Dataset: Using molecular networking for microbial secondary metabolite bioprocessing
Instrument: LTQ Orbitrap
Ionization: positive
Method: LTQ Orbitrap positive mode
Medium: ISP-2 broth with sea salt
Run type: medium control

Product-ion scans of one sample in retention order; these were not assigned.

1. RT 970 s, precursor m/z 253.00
# INTENSE (over 25%)
98.984	174.992	176.989
# MODERATE (5 to 25%)
63.971	71.899	75.046	78.105	96.064	124.831	138.064	175.997	188.775	201.862	204.239	236.097	250.061
# FAINT (up to 5%)
56.987	65.980

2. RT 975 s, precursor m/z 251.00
# INTENSE (over 25%)
98.984	174.992
# FAINT (up to 5%)
66.083	66.901	69.940	75.080	76.985	169.827	177.028	204.242	217.161

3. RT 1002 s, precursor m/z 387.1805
# INTENSE (over 25%)
119.049	263.091	265.107	273.818	281.102	369.170
# MODERATE (5 to 25%)
127.040	137.060	199.237	204.241	213.887	233.081	245.080	261.270	264.105	284.078	329.350
# FAINT (up to 5%)
97.041	97.948	102.970	203.107	211.839	252.259	274.731	310.086	318.349	327.246	340.927	355.265

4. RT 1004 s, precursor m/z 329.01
# INTENSE (over 25%)
174.992	251.000	252.997
# MODERATE (5 to 25%)
98.984	176.989	252.003	273.818
# FAINT (up to 5%)
264.104	311.222

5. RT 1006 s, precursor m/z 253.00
# INTENSE (over 25%)
98.984	174.992	176.989
# MODERATE (5 to 25%)
79.919	80.896	86.884	87.887	116.114	155.881	163.804	168.997	185.782	199.236	204.240	239.289
# FAINT (up to 5%)
55.021	67.957	79.074	89.871

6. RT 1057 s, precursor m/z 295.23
# INTENSE (over 25%)
277.216
# MODERATE (5 to 25%)
241.195	259.206	273.818
# FAINT (up to 5%)
204.239	207.175	264.106	284.079

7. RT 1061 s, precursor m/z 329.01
# INTENSE (over 25%)
174.992	251.000	252.997
# MODERATE (5 to 25%)
98.984	176.989	252.003
# FAINT (up to 5%)
273.818

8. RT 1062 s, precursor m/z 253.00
# INTENSE (over 25%)
98.984	174.992	176.989
# FAINT (up to 5%)
116.995	175.995

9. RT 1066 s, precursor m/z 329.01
# INTENSE (over 25%)
174.992	251.000	252.997
# MODERATE (5 to 25%)
98.984	176.989	252.003	273.818

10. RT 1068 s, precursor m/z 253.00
# INTENSE (over 25%)
98.984	174.992	176.989
# MODERATE (5 to 25%)
204.242
# FAINT (up to 5%)
73.979	85.867	91.968	100.971	106.972	159.177	161.100	163.878	175.117	175.995

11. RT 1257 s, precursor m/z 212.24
# INTENSE (over 25%)
212.237
# MODERATE (5 to 25%)
58.973	66.063	76.094	98.864	103.137	114.881	121.955	128.904	138.119	167.907	171.853	197.074	199.246	204.240

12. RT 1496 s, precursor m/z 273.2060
# INTENSE (over 25%)
203.127	217.143	259.190
# MODERATE (5 to 25%)
185.117
# FAINT (up to 5%)
121.101	139.112	149.096

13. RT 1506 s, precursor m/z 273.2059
# INTENSE (over 25%)
203.127	217.143	259.190
# MODERATE (5 to 25%)
185.117
# FAINT (up to 5%)
139.112	149.096

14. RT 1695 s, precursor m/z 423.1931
# INTENSE (over 25%)
133.065	279.174	301.156
# MODERATE (5 to 25%)
239.148	273.820	280.177	302.160	319.167
# FAINT (up to 5%)
134.068	204.244	240.153	252.193	265.824	284.078	303.756	329.393	330.973	334.912	342.183	377.327

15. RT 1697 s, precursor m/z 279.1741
# INTENSE (over 25%)
133.065	273.818
# MODERATE (5 to 25%)
143.123	174.817	204.242	252.184	264.104	265.967	270.262	273.702	274.177
# FAINT (up to 5%)
145.967	165.170	169.979	215.019	221.060	228.983	233.841

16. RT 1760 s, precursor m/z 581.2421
# INTENSE (over 25%)
525.179
# MODERATE (5 to 25%)
273.818	526.184
# FAINT (up to 5%)
199.246	252.171	264.105	265.991	267.289	284.079	324.404	448.301	469.118	497.960

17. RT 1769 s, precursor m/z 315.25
# INTENSE (over 25%)
203.127	259.190
# MODERATE (5 to 25%)
185.117
# FAINT (up to 5%)
139.112

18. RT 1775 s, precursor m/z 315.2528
# INTENSE (over 25%)
203.127	259.190
# MODERATE (5 to 25%)
185.117
# FAINT (up to 5%)
139.112	273.818

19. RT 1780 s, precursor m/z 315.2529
# INTENSE (over 25%)
203.127	259.190
# MODERATE (5 to 25%)
185.117	273.818
# FAINT (up to 5%)
139.112

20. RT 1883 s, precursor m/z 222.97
# INTENSE (over 25%)
160.976
# MODERATE (5 to 25%)
55.080	66.972	67.088	70.037	71.033	82.024	84.929	98.984	125.000	134.905	147.880	156.122	177.804	181.146	185.841	199.242	204.238	208.937

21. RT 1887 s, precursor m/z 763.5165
# INTENSE (over 25%)
273.818	507.276	763.514
# MODERATE (5 to 25%)
231.161	241.737	252.158	262.227	264.103	284.078	302.282	307.699	329.349	422.299	448.281	453.239	475.519	508.279	509.282	515.804	523.780	616.910	645.523	651.908

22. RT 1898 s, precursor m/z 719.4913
# INTENSE (over 25%)
273.818	463.250	719.492
# MODERATE (5 to 25%)
199.225	204.240	252.144	264.104	284.078	329.331	343.675	419.223	448.257	464.254	645.485
# FAINT (up to 5%)
226.010	228.970	273.039	320.693	373.305	395.474	467.383	492.585	547.775	598.345	641.228	656.474	715.718

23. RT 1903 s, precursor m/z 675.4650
# INTENSE (over 25%)
273.818	419.224	675.463
# MODERATE (5 to 25%)
204.239	252.152	264.103	284.077	375.201	420.228	448.272	494.416	587.412	598.094	645.512
# FAINT (up to 5%)
206.179	252.779	265.992	266.930	308.939	332.798	348.230	348.237	351.996	357.261	416.443	434.832	471.700	516.486	526.533

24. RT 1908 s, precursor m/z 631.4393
# INTENSE (over 25%)
273.818	375.198
# MODERATE (5 to 25%)
199.228	252.148	264.103	284.078	376.201	418.415	448.264	535.371	543.387	563.462	631.434
# FAINT (up to 5%)
197.244	199.221	199.235	204.240	216.027	257.253	287.741	381.110	396.652	430.407	458.896	473.495	523.166	523.897	559.065	571.943	578.026	581.951

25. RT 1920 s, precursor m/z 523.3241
# INTENSE (over 25%)
463.302
# MODERATE (5 to 25%)
273.818	365.265	403.281	464.305
# FAINT (up to 5%)
366.268

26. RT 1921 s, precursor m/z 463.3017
# INTENSE (over 25%)
403.281
# MODERATE (5 to 25%)
273.818	381.299	404.284
# FAINT (up to 5%)
199.235	204.240	252.156	264.105	305.244	329.348	448.280

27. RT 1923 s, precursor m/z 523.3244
# INTENSE (over 25%)
463.302	464.306
# MODERATE (5 to 25%)
273.818	365.265	403.281
# FAINT (up to 5%)
284.265	366.269	381.298

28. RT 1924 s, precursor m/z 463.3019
# INTENSE (over 25%)
403.281
# MODERATE (5 to 25%)
272.292	273.819	284.078	381.299	404.284
# FAINT (up to 5%)
117.108	117.898	127.129	134.150	139.077	166.015	191.111	212.128	223.952	242.802	252.165	254.213	265.919	270.717	272.177	272.332	272.749	273.053	286.914	329.358	363.361	379.394	448.295	453.320

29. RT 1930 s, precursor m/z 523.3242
# INTENSE (over 25%)
273.818	463.302	464.305
# MODERATE (5 to 25%)
284.077	365.265	403.279	448.300
# FAINT (up to 5%)
141.143	190.028	204.242	209.007	235.866	242.722	252.168	260.216	264.103	266.037	283.103	283.847	293.051	318.340	329.364	333.399	344.266	360.984	366.271	373.164	373.176	401.892	403.783	451.857	453.551	494.091	511.472	511.603

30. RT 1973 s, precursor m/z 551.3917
# INTENSE (over 25%)
439.265
# MODERATE (5 to 25%)
273.817	327.140	440.268
# FAINT (up to 5%)
215.016	298.346	328.145

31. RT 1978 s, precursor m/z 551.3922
# INTENSE (over 25%)
327.140	439.265
# MODERATE (5 to 25%)
440.268
# FAINT (up to 5%)
215.015	273.817	328.144

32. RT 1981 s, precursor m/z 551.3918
# INTENSE (over 25%)
439.265
# MODERATE (5 to 25%)
327.140	440.268
# FAINT (up to 5%)
215.016	273.818	328.144

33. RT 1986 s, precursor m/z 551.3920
# INTENSE (over 25%)
327.141	439.265
# MODERATE (5 to 25%)
440.269
# FAINT (up to 5%)
215.016	273.818	328.144

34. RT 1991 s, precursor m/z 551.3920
# INTENSE (over 25%)
327.140	439.265
# MODERATE (5 to 25%)
440.268
# FAINT (up to 5%)
215.016	328.144

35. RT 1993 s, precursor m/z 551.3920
# INTENSE (over 25%)
439.265
# MODERATE (5 to 25%)
327.140	440.269
# FAINT (up to 5%)
215.016	273.817	328.144	441.271

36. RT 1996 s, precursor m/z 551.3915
# INTENSE (over 25%)
439.265
# MODERATE (5 to 25%)
327.140	440.268
# FAINT (up to 5%)
215.016	273.818	328.144	441.272

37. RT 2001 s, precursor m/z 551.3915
# INTENSE (over 25%)
439.265
# MODERATE (5 to 25%)
327.140	440.268
# FAINT (up to 5%)
215.016	273.817	328.144	441.271

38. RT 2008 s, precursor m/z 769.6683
# INTENSE (over 25%)
273.818	407.312
# MODERATE (5 to 25%)
227.916	252.143	254.094	256.782	264.102	265.947	266.029	284.080	320.709	327.845	329.330	355.203	358.722	359.137	364.095	396.315	408.315	418.335	428.315	448.256	545.724	547.772	553.759	555.253	616.818	624.576	645.490	668.927
# FAINT (up to 5%)
263.207	447.789	679.809

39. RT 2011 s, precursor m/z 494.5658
# INTENSE (over 25%)
270.315	273.818
# MODERATE (5 to 25%)
199.227	204.246	242.283	252.147	264.103	265.872	271.318	284.078	289.180	289.767	289.856	298.345	310.146	329.337	339.139	411.227	448.263	490.958
# FAINT (up to 5%)
210.940	398.022

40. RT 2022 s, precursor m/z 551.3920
# INTENSE (over 25%)
439.265
# MODERATE (5 to 25%)
273.817	327.141	440.268
# FAINT (up to 5%)
215.015	264.104	284.078	328.142	329.348	448.279
